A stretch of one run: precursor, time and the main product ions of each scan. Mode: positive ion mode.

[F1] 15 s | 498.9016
185.0410 , 147
203.0530 , 620
365.1066 , 999
366.1063 , 109

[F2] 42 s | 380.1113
138.0661 , 138
181.0721 , 999
182.0752 , 87
203.0538 , 631
221.0644 , 145
237.0297 , 132
255.0405 , 197
273.0513 , 518

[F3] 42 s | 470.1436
138.0652 , 81
181.0720 , 999
182.0750 , 105
237.0302 , 57
255.0403 , 119
273.0506 , 319
289.1260 , 211
399.0836 , 95
417.0944 , 501
418.0973 , 86
435.1057 , 77

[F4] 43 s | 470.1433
138.0663 , 68
181.0722 , 999
182.0746 , 84
237.0284 , 45
255.0405 , 88
273.0510 , 276
289.1260 , 87
399.0839 , 84
417.0955 , 415
418.0963 , 69
435.1053 , 45

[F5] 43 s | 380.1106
138.0660 , 144
181.0719 , 999
182.0739 , 86
203.0534 , 585
221.0642 , 150
237.0297 , 131
255.0390 , 177
273.0506 , 535
274.0534 , 55

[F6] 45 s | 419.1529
138.0686 , 18
181.0705 , 81
182.9973 , 25
223.0603 , 15
237.0328 , 130
238.0352 , 17
239.1018 , 28
241.0707 , 28
255.0387 , 38
273.0533 , 80
274.0550 , 14
287.1131 , 27
289.1220 , 16
385.0964 , 15
386.1073 , 14
403.1071 , 180
404.1050 , 21
405.1036 , 18
417.0553 , 22
417.0917 , 24
419.1529 , 999

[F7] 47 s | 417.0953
110.0701 , 87
138.0653 , 154
181.0723 , 211
235.1051 , 999
236.1053 , 178
237.0348 , 332
237.0865 , 58
237.1204 , 176
238.1264 , 64
239.1032 , 116
252.9999 , 106
271.0072 , 96
273.0515 , 62
289.0259 , 62
415.0609 , 191

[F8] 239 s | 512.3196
86.0962 , 60
112.0895 , 71
129.0638 , 77
158.0941 , 64
175.1219 , 52
197.1273 , 302
225.1199 , 61
229.1566 , 91
271.1761 , 125
340.1833 , 67
364.1993 , 54
399.2351 , 535
400.2352 , 123
509.2520 , 112
510.2599 , 52
512.3192 , 999

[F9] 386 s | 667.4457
353.2034 , 154
371.2115 , 247
372.2178 , 61
621.9445 , 53
622.0345 , 999
623.0304 , 167

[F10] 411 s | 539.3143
104.1068 , 439
146.9818 , 152
184.0725 , 56
240.0988 , 46
337.2047 , 70
337.2741 , 150
473.1980 , 112
483.2489 , 999
484.2517 , 163
502.3294 , 118
509.7774 , 46
539.3130 , 96

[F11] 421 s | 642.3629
122.0583 , 72
140.0718 , 76
152.0727 , 150
188.0913 , 415
189.0971 , 43
206.1062 , 95
220.0382 , 93
276.0667 , 49
294.0793 , 59
339.2896 , 999
340.2942 , 217
341.2953 , 46
480.3053 , 47
540.3159 , 159
541.3161 , 44
558.3210 , 414
559.3210 , 179
588.3325 , 65
606.3485 , 89
607.3429 , 43
642.3677 , 42

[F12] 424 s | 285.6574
86.0978 , 149
104.1081 , 510
112.9916 , 251
131.0013 , 345
139.0324 , 159
149.0132 , 293
154.9424 , 296
172.9522 , 223
180.9588 , 159
184.0740 , 999
190.9634 , 196
192.9573 , 144
198.9669 , 313
216.9789 , 427
228.9781 , 238

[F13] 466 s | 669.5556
184.0733 , 765
346.2734 , 999
347.2763 , 288
348.2761 , 42
622.0267 , 154
666.4543 , 45

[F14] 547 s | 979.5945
282.2815 , 46
306.2774 , 26
308.2975 , 46
402.2373 , 31
575.5013 , 37
577.5268 , 24
578.5234 , 22
683.3663 , 23
699.3680 , 21
979.5992 , 999

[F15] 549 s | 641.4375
303.1415 , 291
597.4128 , 39
641.4380 , 999

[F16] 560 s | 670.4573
667.3956 , 53
668.4050 , 53
670.4594 , 999

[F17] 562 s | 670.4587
531.3694 , 39
622.0421 , 43
667.4089 , 79
670.4554 , 999

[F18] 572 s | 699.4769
599.5056 , 43
699.4758 , 999

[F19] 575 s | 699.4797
601.5193 , 76
699.4756 , 999

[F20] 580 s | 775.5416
184.0737 , 999
185.0744 , 51
335.2587 , 153
615.4997 , 109
616.5023 , 46
756.5555 , 175
757.5577 , 75

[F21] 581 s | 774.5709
184.0743 , 999
185.0764 , 44
261.2221 , 48
335.2546 , 73
337.2748 , 61
615.4988 , 462
616.5047 , 131
756.5594 , 164
757.5508 , 49

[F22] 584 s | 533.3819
177.0546 , 53
533.3813 , 999

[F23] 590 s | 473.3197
249.0683 , 153
305.1317 , 606
306.1355 , 123
361.1935 , 999
362.1964 , 218
363.1959 , 59
417.2528 , 167
418.2561 , 49

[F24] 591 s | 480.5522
215.9563 , 21
242.2875 , 14
270.3214 , 15
271.9699 , 14
480.5530 , 999

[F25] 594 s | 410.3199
109.1023 , 93
121.0995 , 58
135.1183 , 53
149.1314 , 71
150.0672 , 175
151.0750 , 999
152.0810 , 210
161.1314 , 53
175.0779 , 76
177.0908 , 54
189.0915 , 181
190.0945 , 61
191.1064 , 360
192.1103 , 80
203.1064 , 161
205.1233 , 79
206.1301 , 101
217.1224 , 90
229.1220 , 50
231.1426 , 57
408.4614 , 69
410.3157 , 65

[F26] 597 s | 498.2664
97.0277 , 128
174.9892 , 174
185.0113 , 134
189.0043 , 179
191.0023 , 123
193.0479 , 54
199.0069 , 98
201.0010 , 80
203.0262 , 68
215.0270 , 54
225.0383 , 70
227.0413 , 64
241.0557 , 68
243.0558 , 61
251.0596 , 92
309.0155 , 55
335.1478 , 61
335.2578 , 83
337.1658 , 67
337.2764 , 102
495.5700 , 999
496.5721 , 293

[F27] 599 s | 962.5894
681.3457 , 68
682.3522 , 19
683.3611 , 49
684.3677 , 17
962.5916 , 999

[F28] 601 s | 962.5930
681.3510 , 86
682.3492 , 23
683.3623 , 57
684.3699 , 22
736.5314 , 70
737.5361 , 30
960.6364 , 30
962.5906 , 999

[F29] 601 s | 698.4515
233.2280 , 49
250.2538 , 94
262.2535 , 999
263.2556 , 229
264.2690 , 43
280.2659 , 100
504.4762 , 45
516.4781 , 213
517.4796 , 97
518.4900 , 78
534.4851 , 51
696.5386 , 79
698.4503 , 500

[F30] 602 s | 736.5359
482.3085 , 9
736.5351 , 999

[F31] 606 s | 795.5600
123.1155 , 42
184.0734 , 426
261.2199 , 129
263.2390 , 90
279.2360 , 232
280.2321 , 47
335.2568 , 49
337.2758 , 999
338.2777 , 199
339.2772 , 43
351.2569 , 59
353.2709 , 480
354.2751 , 86
440.3748 , 65
615.5003 , 325
616.4993 , 150
738.5565 , 42
793.5383 , 55

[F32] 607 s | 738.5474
260.2382 , 16
261.2221 , 11
306.2807 , 16
597.4893 , 277
598.4928 , 138
599.4944 , 28
736.5358 , 17
738.5503 , 999

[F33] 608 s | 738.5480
263.2374 , 9
597.4882 , 221
598.4918 , 98
599.4963 , 22
738.5502 , 999

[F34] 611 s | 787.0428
157.1038 , 19
184.0730 , 430
185.0775 , 38
186.1229 , 29
389.2554 , 23
784.5889 , 29
785.5311 , 143
787.0432 , 999

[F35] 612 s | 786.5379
184.0735 , 520
185.0762 , 34
783.5690 , 25
784.5895 , 46
786.5394 , 999

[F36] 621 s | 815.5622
117.0927 , 11
184.0717 , 28
220.0356 , 13
331.2250 , 9
337.1108 , 10
389.2532 , 10
445.2788 , 9
447.2926 , 33
505.3427 , 16
533.2711 , 31
534.2804 , 8
535.2930 , 16
536.2843 , 10
563.3831 , 16
621.4254 , 13
632.5804 , 9
633.5707 , 12
813.5115 , 202
815.5609 , 999

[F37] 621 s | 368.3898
144.1383 , 211
368.3897 , 999

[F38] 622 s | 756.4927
184.0732 , 999
306.2789 , 109
307.2827 , 57
313.2740 , 129
335.2593 , 47
337.2764 , 96
433.2268 , 48
733.9854 , 50
756.4909 , 786

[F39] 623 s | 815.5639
117.0891 , 12
175.1318 , 16
184.0725 , 14
186.1213 , 12
220.0350 , 23
505.3284 , 17
563.3792 , 17
813.5214 , 45
815.5603 , 999

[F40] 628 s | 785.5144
184.0730 , 248
185.0764 , 16
200.1212 , 20
417.2426 , 17
475.2917 , 26
533.3358 , 23
762.5123 , 30
763.0005 , 31
785.5144 , 999

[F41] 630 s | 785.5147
87.0466 , 25
184.0726 , 207
200.1225 , 16
475.2896 , 16
533.3290 , 20
762.5135 , 42
763.0007 , 21
763.0535 , 24
785.5143 , 999

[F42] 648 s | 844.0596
99.0813 , 16
157.1207 , 15
417.2510 , 22
475.2837 , 19
533.3307 , 23
591.3732 , 13
600.5029 , 13
649.4185 , 12
707.4581 , 41
765.5008 , 21
766.5097 , 12
820.5557 , 28
821.0602 , 21
823.5333 , 11
841.5845 , 23
844.0571 , 999

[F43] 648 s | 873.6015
188.0910 , 77
220.0374 , 79
286.0715 , 50
575.5037 , 999
576.5075 , 148
794.5370 , 47
873.6030 , 761

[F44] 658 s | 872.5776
117.0921 , 9
157.1245 , 18
188.0924 , 15
233.1774 , 13
263.2334 , 10
286.0688 , 11
417.2444 , 17
475.2903 , 19
534.3220 , 10
575.4060 , 10
575.5043 , 194
591.3669 , 15
649.4131 , 13
707.4562 , 16
794.5264 , 12
823.5467 , 17
849.5538 , 17
850.0779 , 10
850.5798 , 10
870.0972 , 16
870.6008 , 14
872.5749 , 999

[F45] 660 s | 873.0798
87.0453 , 29
188.0931 , 18
200.1262 , 13
263.2404 , 13
304.0767 , 14
313.2764 , 19
337.2703 , 16
417.2477 , 26
475.2922 , 22
533.3391 , 34
575.5040 , 226
576.5076 , 34
591.3758 , 20
649.4135 , 21
650.4161 , 14
707.4576 , 20
765.4962 , 16
813.5000 , 14
823.5547 , 26
870.0997 , 16
870.5929 , 19
873.0773 , 999

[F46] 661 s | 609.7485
280.2638 , 37
310.3147 , 34
313.2745 , 28
447.2935 , 28
607.5167 , 38
609.7481 , 999

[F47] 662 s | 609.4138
282.3112 , 48
310.3160 , 85
313.2743 , 59
324.3046 , 40
606.4835 , 203
607.4880 , 90
609.4112 , 999

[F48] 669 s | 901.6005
87.0425 , 14
117.0898 , 11
157.1188 , 12
200.1241 , 12
290.0396 , 13
326.0611 , 40
417.2527 , 10
475.2903 , 28
533.3306 , 31
576.4959 , 12
591.3659 , 11
601.5180 , 79
602.5254 , 23
649.4047 , 20
707.4471 , 13
765.5005 , 19
823.5409 , 15
879.0945 , 13
881.5582 , 11
899.1205 , 18
899.6183 , 29
901.5970 , 999

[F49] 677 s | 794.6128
592.5696 , 8
794.6116 , 999

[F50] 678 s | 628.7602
174.0747 , 21
505.3374 , 19
625.2994 , 30
628.7596 , 999

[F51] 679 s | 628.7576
625.2987 , 56
625.3887 , 44
626.3121 , 42
628.7571 , 999

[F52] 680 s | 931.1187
157.1235 , 12
475.2909 , 19
505.3387 , 12
533.3351 , 29
591.3707 , 25
649.4048 , 33
707.4611 , 28
765.4989 , 14
794.6210 , 14
823.5532 , 12
928.1527 , 20
929.1420 , 11
931.1212 , 999

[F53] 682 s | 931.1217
87.0442 , 28
99.0795 , 15
417.2475 , 26
475.2923 , 22
533.3317 , 16
591.3721 , 18
708.4639 , 15
794.6194 , 15
928.6336 , 18
931.1195 , 999

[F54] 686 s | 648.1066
389.2650 , 19
648.1061 , 999

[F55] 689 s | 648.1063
389.2580 , 12
505.3318 , 10
563.3660 , 9
621.4166 , 10
622.4265 , 10
648.1063 , 999

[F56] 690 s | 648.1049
217.0923 , 11
331.2134 , 9
389.2466 , 11
409.2635 , 12
438.2900 , 15
447.2879 , 10
563.3820 , 13
621.4148 , 18
632.0880 , 10
632.4290 , 10
632.7582 , 13
633.4289 , 9
648.1059 , 999

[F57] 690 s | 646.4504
115.9614 , 607
117.0923 , 661
197.1176 , 853
380.2442 , 645
447.2966 , 999
496.3292 , 753
496.8359 , 615
554.3708 , 776
563.3716 , 753
621.4071 , 653
632.4249 , 822

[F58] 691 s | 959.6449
99.0776 , 23
475.2899 , 31
476.2859 , 20
533.3312 , 27
959.6396 , 999

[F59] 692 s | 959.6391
533.3353 , 20
591.3697 , 21
957.1732 , 21
959.6369 , 999

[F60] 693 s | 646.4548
380.2534 , 343
447.2940 , 305
505.3296 , 278
510.3178 , 347
621.4142 , 302
632.4277 , 999

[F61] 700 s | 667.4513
651.4398 , 46
667.4515 , 999

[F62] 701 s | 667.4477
313.1989 , 24
380.2503 , 23
651.4476 , 22
651.7734 , 63
667.4496 , 999

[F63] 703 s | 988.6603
988.5431 , 47
988.6624 , 999

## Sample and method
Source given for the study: food metagenome
Instrument: maXis
Preparation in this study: Ethanol extraction of food and beverage samples; C18 reversed-phase UHPLC; Bruker maXis Impact Q-TOF; positive polarity LC-MS/MS with ramped collision energies.
Sample: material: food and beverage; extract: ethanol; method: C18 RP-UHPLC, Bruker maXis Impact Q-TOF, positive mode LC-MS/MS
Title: Global Foodomics dataset 3500
Repository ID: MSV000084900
